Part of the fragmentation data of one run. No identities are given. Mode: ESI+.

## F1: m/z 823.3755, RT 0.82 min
m/z,Relative
407.1833,4
408.1821,5
409.1703,36
409.2548,12
437.1913,100
438.1954,9
439.1985,5
453.1664,5
454.1671,2
455.1731,4
616.1713,4
823.3781,26

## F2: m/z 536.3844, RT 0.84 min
m/z,Relative
89.0617,4
147.1030,4
159.1366,4
163.1453,3
187.1486,3
191.1310,3
203.1631,3
223.1665,10
251.1976,3
277.2128,8
355.2712,4
377.2730,4
393.3031,4
395.1010,5
405.2959,5
451.1506,4
454.1708,14
463.1608,4
465.3647,7
476.1714,5
476.2787,8
483.3809,10
501.3925,39
503.0992,3
519.2312,20
519.4118,8
527.8762,24
536.3902,100

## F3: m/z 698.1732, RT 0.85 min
m/z,Relative
498.1492,2
521.1378,11
594.1689,18
638.1576,100
656.1680,10
698.1767,53

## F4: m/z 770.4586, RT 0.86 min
m/z,Relative
283.1686,26
339.2318,100
415.2133,7
770.4605,84

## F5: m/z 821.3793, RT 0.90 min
m/z,Relative
407.1821,100
437.1923,99
453.1663,9
479.2429,2
821.3773,48

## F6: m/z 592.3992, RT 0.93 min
m/z,Relative
88.1146,2
171.1004,3
229.1398,3
243.1608,3
257.1765,3
287.1846,8
301.1983,4
315.2135,4
329.2297,8
343.2456,3
413.2514,4
471.2920,7
495.3832,2
499.3238,13
512.4146,7
557.3677,100
575.3844,3
592.4067,55

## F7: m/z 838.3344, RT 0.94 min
m/z,Relative
521.1391,8
594.1663,17
638.1557,100
656.1651,9
838.3309,91

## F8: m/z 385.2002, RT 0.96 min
m/z,Relative
83.0564,3
105.0697,3
133.0637,100
235.1322,5
251.1272,44
265.1468,3
367.1896,6
367.2849,3
385.1975,20

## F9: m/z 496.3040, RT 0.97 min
m/z,Relative
83.0844,2
99.0914,1
100.1125,18
111.0414,1
119.0843,3
184.0778,1
197.1884,3
263.1267,10
283.1758,3
321.2407,1
397.2012,12
404.2573,1
415.3580,1
425.3308,3
433.3660,1
436.1695,2
437.1937,1
438.1996,1
443.3524,3
455.1350,1
461.3257,2
461.3589,3
461.3943,1
479.1352,1
479.2523,1
479.3359,2
479.3659,4
496.3033,100

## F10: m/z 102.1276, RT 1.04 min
m/z,Relative
57.0744,2
58.0697,9
60.0480,86
60.0851,15
74.0988,7
102.1296,100

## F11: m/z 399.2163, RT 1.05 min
m/z,Relative
59.0615,6
83.0868,5
85.0334,8
100.1148,12
101.0977,10
119.0867,70
120.0901,7
133.0663,14
135.0787,20
136.0861,9
143.0093,10
175.0558,5
199.0716,26
209.1112,5
235.1449,7
256.9695,8
264.1239,25
265.1381,19
299.1595,64
317.1135,29
338.9626,36
339.1645,12
340.1712,7
343.1317,22
382.2319,6
382.2865,5
382.3072,6
399.2123,100

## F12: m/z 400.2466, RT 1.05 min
m/z,Relative
88.0771,7
88.1132,100
119.0854,4
133.0643,24
157.0982,2
159.1152,7
169.1029,3
187.1115,12
233.1162,25
249.1107,3
300.1620,2
337.1811,6
383.1870,10
400.2495,40

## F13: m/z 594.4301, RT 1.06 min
m/z,Relative
59.0538,2
89.0618,2
103.0727,2
115.1131,2
119.0843,1
133.0839,2
147.1034,2
149.0253,1
159.1385,2
177.1157,1
203.1631,3
217.1779,2
225.0845,2
279.1530,1
279.1673,1
281.1546,3
281.2430,3
299.2537,4
316.2857,3
395.2586,1
411.0972,1
443.2198,2
559.2639,3
559.4097,2
577.2673,7
585.9209,11
586.4083,2
594.4261,100

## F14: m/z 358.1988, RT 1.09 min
m/z,Relative
88.1104,4
91.0559,2
98.9771,2
119.0844,5
133.0615,3
133.1049,2
149.0240,4
173.1336,14
205.0845,4
214.9505,2
228.0960,3
229.0433,9
256.9630,30
285.1205,4
291.2140,5
298.0019,2
309.2124,5
313.1433,13
323.2631,7
340.1816,2
341.0921,100
341.1734,4
341.2037,3
341.2204,2
358.2013,40

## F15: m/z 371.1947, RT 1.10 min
m/z,Relative
59.0636,100
85.0350,4
88.1101,2
119.0850,3
129.0591,3
157.0969,5
185.1316,7
203.1413,3
268.2634,7
371.1962,90

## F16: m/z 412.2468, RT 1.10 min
m/z,Relative
74.0983,3
83.0872,12
88.1143,5
95.0454,2
100.1132,89
130.0522,2
133.0654,8
147.1178,2
195.1257,2
199.1097,5
245.1130,10
261.2150,2
311.1965,2
325.2836,5
359.2922,14
371.1735,7
377.3026,14
395.3029,3
395.3294,3
403.7897,4
412.2453,100

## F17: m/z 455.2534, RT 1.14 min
m/z,Relative
59.0644,60
89.0624,2
101.1013,3
115.1116,1
119.0845,4
133.0692,3
207.1797,2
223.1621,2
241.1971,4
281.1946,2
352.2636,1
391.3586,1
395.1651,1
401.3384,11
419.3535,11
420.3177,2
437.3494,4
438.3299,1
446.8308,5
446.8441,2
455.2538,100

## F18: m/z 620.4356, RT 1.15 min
m/z,Relative
171.1008,2
243.1584,3
257.1738,4
271.1893,3
315.2147,8
329.2304,10
343.2460,4
413.2494,3
441.2778,4
499.3249,26
527.3550,13
585.3953,100
603.4070,14
620.4321,51

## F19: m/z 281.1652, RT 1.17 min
m/z,Relative
57.0742,5
58.0763,2
84.0812,2
93.0332,2
121.0279,4
122.0292,3
123.0357,6
149.0236,60
150.0262,82
151.0282,100
198.0835,2
198.1312,3
205.0837,5
206.0888,7
207.0895,12
222.0945,3
225.0997,5
239.1424,5
263.2379,4
281.1646,45

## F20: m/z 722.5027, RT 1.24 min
m/z,Relative
89.0606,1
133.0851,2
177.1114,1
247.2048,1
291.2319,3
309.1898,1
335.2576,1
579.3366,1
616.1735,2
617.1769,12
618.1777,1
640.4052,1
705.4733,12
722.4991,100

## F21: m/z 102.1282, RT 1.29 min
m/z,Relative
58.0680,9
60.0481,100
60.0842,15
72.0839,4
74.0983,8
102.1294,97

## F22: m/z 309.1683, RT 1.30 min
m/z,Relative
83.0887,14
89.0610,9
127.0836,17
133.0645,91
136.9376,12
137.0986,9
159.1054,9
159.1212,16
178.0726,10
193.1253,10
201.0917,7
225.1002,22
225.1336,15
225.1548,8
226.0680,11
226.1491,8
231.0963,47
240.1078,27
249.1118,100
253.1387,12
253.1510,6
268.1130,16
274.2279,17
281.2123,27
291.1593,26
291.2530,13
292.2534,34
309.1671,77

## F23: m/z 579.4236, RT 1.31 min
m/z,Relative
184.0714,12
185.0746,3
503.3276,7
520.3374,14
521.3400,100
542.3204,3
562.2753,3
570.9033,3
579.4180,51

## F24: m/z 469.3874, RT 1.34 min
m/z,Relative
85.0294,3
121.1012,1
133.1015,3
245.2261,3
263.2346,2
273.2144,1
283.1725,2
289.2585,1
291.2311,10
309.2420,3
317.2845,2
321.2789,1
327.2676,2
331.2722,1
335.2917,1
349.1629,3
349.3461,6
367.3567,8
391.3578,3
397.3421,7
405.3679,3
409.1889,2
409.3666,2
415.3564,44
416.3376,1
433.3654,47
451.3759,8
469.3821,100

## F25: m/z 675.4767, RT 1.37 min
m/z,Relative
59.0632,3
498.1412,1
557.1657,1
558.1725,1
614.1785,2
615.1824,32
616.1755,13
617.1761,10
658.3851,6
673.3091,1
675.4774,100

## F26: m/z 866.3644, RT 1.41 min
m/z,Relative
521.1370,6
594.1669,12
638.1557,93
656.1663,9
866.3623,100

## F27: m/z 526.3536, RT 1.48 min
m/z,Relative
103.0389,2
104.1079,10
131.0077,3
133.0872,5
161.0174,4
327.1996,3
337.2752,12
341.1792,15
385.2734,34
423.2538,7
425.1503,16
441.3124,5
467.2741,100
473.3578,5
483.2478,9
485.2929,17
491.3759,4
508.2856,10
508.3187,3
509.3881,16

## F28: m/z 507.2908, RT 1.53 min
m/z,Relative
105.0686,1
250.1128,1
366.2780,1
370.1649,1
370.1793,1
384.1457,1
490.2305,10
507.2876,100

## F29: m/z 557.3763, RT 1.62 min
m/z,Relative
59.0629,6
89.0610,16
90.0620,3
133.0855,30
134.0887,8
177.1118,18
178.1159,7
221.1396,5
222.1429,4
239.1513,3
265.1621,3
283.1757,4
327.2020,6
328.1971,4
371.2271,71
372.2307,100
392.3604,4
416.2878,3
486.4057,4
499.3390,5
504.4121,19
522.4240,45
540.4230,46
557.3752,45

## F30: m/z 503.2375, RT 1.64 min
m/z,Relative
59.0630,17
88.1187,6
99.0895,2
104.1098,5
105.0740,7
119.0867,13
133.0655,4
161.0182,5
177.1204,3
251.1077,8
286.2160,4
313.2659,10
314.2664,7
372.2869,5
399.2503,5
400.2482,7
406.3683,7
416.2009,5
423.3899,5
443.2574,3
443.2765,13
444.2747,65
485.2906,8
485.4088,4
486.3102,91
486.3810,5
486.4214,3
503.2405,100

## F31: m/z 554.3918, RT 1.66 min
m/z,Relative
104.1068,2
184.0722,13
478.3251,9
496.3375,100
554.3923,12

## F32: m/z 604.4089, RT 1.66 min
m/z,Relative
104.1114,2
146.9794,4
184.0714,16
305.2574,5
349.1988,6
350.2056,3
460.2476,7
460.2795,3
485.2624,8
501.2141,2
507.4344,3
518.3201,4
519.3110,9
519.3292,16
522.3114,8
528.3441,8
544.3333,21
546.3533,100
587.4191,13

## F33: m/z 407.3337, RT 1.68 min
m/z,Relative
84.0852,5
125.1013,6
133.0843,12
197.0488,2
224.0712,3
239.1500,23
306.1397,9
325.1617,14
347.1867,100
407.3331,30

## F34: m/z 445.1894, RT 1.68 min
m/z,Relative
57.0766,1
59.0645,2
85.0324,1
145.0553,1
147.1130,1
159.0785,1
161.1306,3
175.0527,1
205.0565,1
215.1465,3
223.0559,9
241.0581,1
241.0705,1
257.0243,1
257.0407,2
271.2054,6
279.1124,5
297.1213,4
333.0566,6
335.1749,3
378.2790,1
385.1757,1
385.2491,1
389.1266,20
445.1890,100

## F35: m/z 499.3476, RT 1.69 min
m/z,Relative
87.1004,1
104.1070,2
105.1114,1
125.0033,1
171.1047,1
184.0728,7
185.0759,5
186.0784,6
187.0828,2
250.9811,1
257.1802,1
373.9839,1
393.1845,1
395.2491,1
413.2563,2
438.2098,1
457.1495,13
464.3864,1
481.3351,8
497.7838,1
499.3448,100

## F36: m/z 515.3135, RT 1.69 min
m/z,Relative
86.0975,2
100.1126,1
101.1098,1
104.1058,5
162.9440,2
184.0744,1
236.9843,2
260.9287,1
313.2727,3
316.9387,1
330.2035,1
359.1786,1
419.1765,1
419.2509,1
431.1894,3
459.1493,1
459.1656,3
475.2083,1
476.7708,2
478.2526,3
478.3233,13
480.3621,1
485.7633,1
485.7769,2
498.3155,2
498.4120,2
513.6566,2
515.3116,100

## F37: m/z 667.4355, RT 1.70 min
m/z,Relative
104.1091,2
133.0898,1
205.1474,1
431.1806,1
478.3125,2
485.7651,2
496.3368,3
497.3557,1
515.3099,42
515.8114,10
555.1854,1
607.2344,1
607.3630,2
607.3890,1
650.1500,2
667.4344,100

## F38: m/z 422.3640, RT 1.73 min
m/z,Relative
113.0976,8
119.0891,3
127.0861,3
127.1137,10
149.0226,6
159.1220,3
161.1393,6
169.0264,3
171.1155,3
187.1416,3
189.1687,3
203.1814,5
241.1997,9
321.2017,15
339.1476,4
340.2571,5
351.3028,54
361.1731,12
362.1770,7
363.2523,100
369.3167,82
387.2602,5
387.3006,12
387.3254,19
405.2709,8
405.3319,8
405.3538,6
422.3679,31

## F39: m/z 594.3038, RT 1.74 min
m/z,Relative
86.1023,1
100.1140,1
104.1089,3
146.9800,3
162.9479,1
184.0739,8
279.2239,2
281.2366,1
297.1303,1
370.1878,2
389.2890,1
389.3107,3
411.2749,3
411.2948,2
419.1810,2
431.1799,3
475.2071,4
478.2605,5
491.2584,1
496.3495,1
534.2900,6
535.2092,1
535.2712,22
553.1673,4
559.4578,2
576.4783,1
577.2521,1
594.3098,100

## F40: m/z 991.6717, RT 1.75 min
m/z,Relative
104.1085,1
184.0760,1
478.3236,1
485.2510,1
485.2692,1
486.2624,1
496.3356,14
518.3068,1
518.3245,1
519.3247,2
522.3539,1
523.3541,1
543.4051,1
544.3345,16
545.3349,18
599.4379,1
687.3937,1
839.5193,1
991.6649,100

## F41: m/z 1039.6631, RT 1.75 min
m/z,Relative
459.2454,2
485.2617,2
518.3198,13
519.3223,2
522.3589,1
523.3597,1
544.3361,15
545.3381,3
563.4203,3
616.1745,1
617.1637,1
1039.6647,100

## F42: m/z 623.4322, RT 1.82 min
m/z,Relative
184.0735,4
343.1937,100
522.3554,10
623.4241,77

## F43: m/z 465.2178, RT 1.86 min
m/z,Relative
119.0848,9
131.0865,3
149.0538,4
165.0430,3
167.0615,4
193.1000,3
197.0744,13
205.0997,3
208.1211,3
209.1291,3
220.1248,31
222.1406,3
223.1468,12
225.0670,9
234.1465,3
235.1469,100
236.1645,4
237.1626,31
281.1088,9
299.1228,8
313.1319,10
331.1445,61
412.3003,3
412.3376,2
429.3374,3
447.3381,2
448.3515,13
465.2227,32

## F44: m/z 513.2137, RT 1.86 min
m/z,Relative
250.9822,2
427.2727,3
457.1519,100
478.3964,3
496.4159,4
513.2101,39

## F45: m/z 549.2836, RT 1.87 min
m/z,Relative
59.0640,6
119.0866,7
120.0895,2
133.0680,1
134.0698,1
135.0804,1
184.0727,10
185.0744,3
235.1470,1
263.1250,1
264.1342,1
269.0854,1
308.1220,1
397.1965,1
398.2052,2
412.1828,2
435.1695,2
437.1895,15
468.3929,1
489.2933,1
489.3219,1
490.2502,1
493.2083,1
504.3468,2
513.4339,1
531.3603,1
532.2737,25
549.2854,100

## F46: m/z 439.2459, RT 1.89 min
m/z,Relative
107.0865,3
119.0852,2
133.0650,3
135.0789,7
159.1158,3
161.1354,3
207.1014,5
263.1264,6
305.1688,3
319.1938,100
320.1971,5
379.2155,21
439.2477,54

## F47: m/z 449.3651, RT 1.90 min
m/z,Relative
95.0862,2
151.1112,2
171.1228,3
227.1826,5
279.2332,4
305.2470,2
319.2023,6
366.2066,7
389.2000,5
389.2678,22
389.3400,25
390.2669,100
403.3554,28
405.3710,3
413.3370,31
414.3015,5
431.3424,23
431.3589,30
431.3836,5
432.3031,9

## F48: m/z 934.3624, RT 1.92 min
m/z,Relative
104.1090,1
133.0876,1
159.1379,2
177.1130,1
189.1434,1
415.2013,1
473.2621,1
486.3409,1
522.3634,1
532.3286,7
535.3254,1
544.3353,2
610.1329,7
616.1714,4
617.1764,2
654.1255,35
672.1404,3
672.1601,1
874.5276,1
903.4915,1
903.8755,2
931.3747,1
934.3657,100

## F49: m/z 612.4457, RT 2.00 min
m/z,Relative
100.1128,9
104.1081,4
171.1018,2
184.0755,2
185.1195,3
305.2463,2
337.2125,2
391.3599,2
405.3762,3
435.3380,4
455.1358,2
487.0680,2
496.2575,3
510.3562,11
511.1959,4
511.3543,20
531.4803,2
532.3259,4
532.3467,2
541.4603,4
550.3160,6
559.4612,13
577.4063,2
577.4813,39
595.2819,2
595.4507,2
595.4911,24
612.4421,100

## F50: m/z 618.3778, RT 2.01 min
m/z,Relative
88.0770,2
88.1138,25
119.0852,1
263.1290,1
397.2026,1
411.1787,1
531.2711,6
533.3400,1
558.1662,1
559.1677,3
618.3737,100

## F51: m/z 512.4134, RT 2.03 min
m/z,Relative
86.0973,4
104.1079,24
105.1106,9
124.9992,5
184.0734,100
185.0759,43
186.0781,33
327.2022,11
329.2935,6
456.1422,7
477.3902,4
494.3487,74
495.3986,7

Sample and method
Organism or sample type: Homo sapiens
Study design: Postmortem serum from infants who died of Sudden Infant Death Syndrome was compared with control infants by lipidomics. Pooled plasma, experiment pool and lipid standard runs serve as quality and reference samples.
Clinical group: Sudden Infant Death Syndrome
Method: positive mode
Material: postmortem serum
Title: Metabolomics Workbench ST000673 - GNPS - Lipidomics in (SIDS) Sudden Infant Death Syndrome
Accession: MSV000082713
